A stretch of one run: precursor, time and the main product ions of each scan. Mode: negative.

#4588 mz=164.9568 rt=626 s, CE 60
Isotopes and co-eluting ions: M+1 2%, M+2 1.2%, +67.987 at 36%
TALL (> 50 %):
78.9591 / 96.9697

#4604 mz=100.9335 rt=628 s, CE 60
TALL (> 50 %):
100.9337
MEDIUM (15–50 %):
83.9309

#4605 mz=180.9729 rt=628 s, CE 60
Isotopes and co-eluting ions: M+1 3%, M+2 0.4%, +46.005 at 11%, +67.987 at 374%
TALL (> 50 %):
68.9958
MEDIUM (15–50 %):
112.9857 / 86.9864

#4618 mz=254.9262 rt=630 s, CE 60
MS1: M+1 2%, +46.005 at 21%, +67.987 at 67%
TALL (> 50 %):
78.9591
MEDIUM (15–50 %):
186.9392

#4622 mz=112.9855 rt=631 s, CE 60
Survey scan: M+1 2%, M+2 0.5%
TALL (> 50 %):
68.9958

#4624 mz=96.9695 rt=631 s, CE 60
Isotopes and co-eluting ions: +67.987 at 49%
TALL (> 50 %):
78.9591
SHORT (≤ 15 %):
96.9697

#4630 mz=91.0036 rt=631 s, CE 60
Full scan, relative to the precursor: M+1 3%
TALL (> 50 %):
80.5695 / 73.0434 / 62.9700

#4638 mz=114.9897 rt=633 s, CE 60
TALL (> 50 %):
68.9958
MEDIUM (15–50 %):
97.9314
SHORT (≤ 15 %):
99.9259 / 69.9990

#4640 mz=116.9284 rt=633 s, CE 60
TALL (> 50 %):
116.9286 / 99.9259
SHORT (≤ 15 %):
100.9260

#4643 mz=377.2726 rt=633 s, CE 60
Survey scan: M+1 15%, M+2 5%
TALL (> 50 %):
96.9601 / 309.1750
MEDIUM (15–50 %):
79.9574 / 68.9957
SHORT (≤ 15 %):
112.9859 / 95.9527 / 267.9948 / 110.9756 / 99.8832 / 89.9912 / 50.9375

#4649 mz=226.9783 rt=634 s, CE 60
TALL (> 50 %):
68.9958 / 78.9591
MEDIUM (15–50 %):
130.9837 / 102.9888 / 112.9857 / 136.9323 / 158.9786 / 86.9939
SHORT (≤ 15 %):
164.9274 / 70.9990 / 180.9221 / 114.9889

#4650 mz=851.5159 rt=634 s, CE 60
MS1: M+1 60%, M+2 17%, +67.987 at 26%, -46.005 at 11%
TALL (> 50 %):
293.2126
SHORT (≤ 15 %):
253.0931 / 275.2024 / 195.1395 / 59.0138 / 223.1340

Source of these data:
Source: Quercus ilex
Instrument: Thermo Q Exactive Orbitrap
Study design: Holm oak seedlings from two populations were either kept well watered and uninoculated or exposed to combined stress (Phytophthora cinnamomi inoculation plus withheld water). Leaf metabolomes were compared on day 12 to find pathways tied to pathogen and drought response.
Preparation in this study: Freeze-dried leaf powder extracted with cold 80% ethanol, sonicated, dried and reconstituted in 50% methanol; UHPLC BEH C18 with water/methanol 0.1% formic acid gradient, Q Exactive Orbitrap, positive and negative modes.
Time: day 12
Method: negative mode
Material: leaf
Treatment: control (watered, not inoculated)
Project: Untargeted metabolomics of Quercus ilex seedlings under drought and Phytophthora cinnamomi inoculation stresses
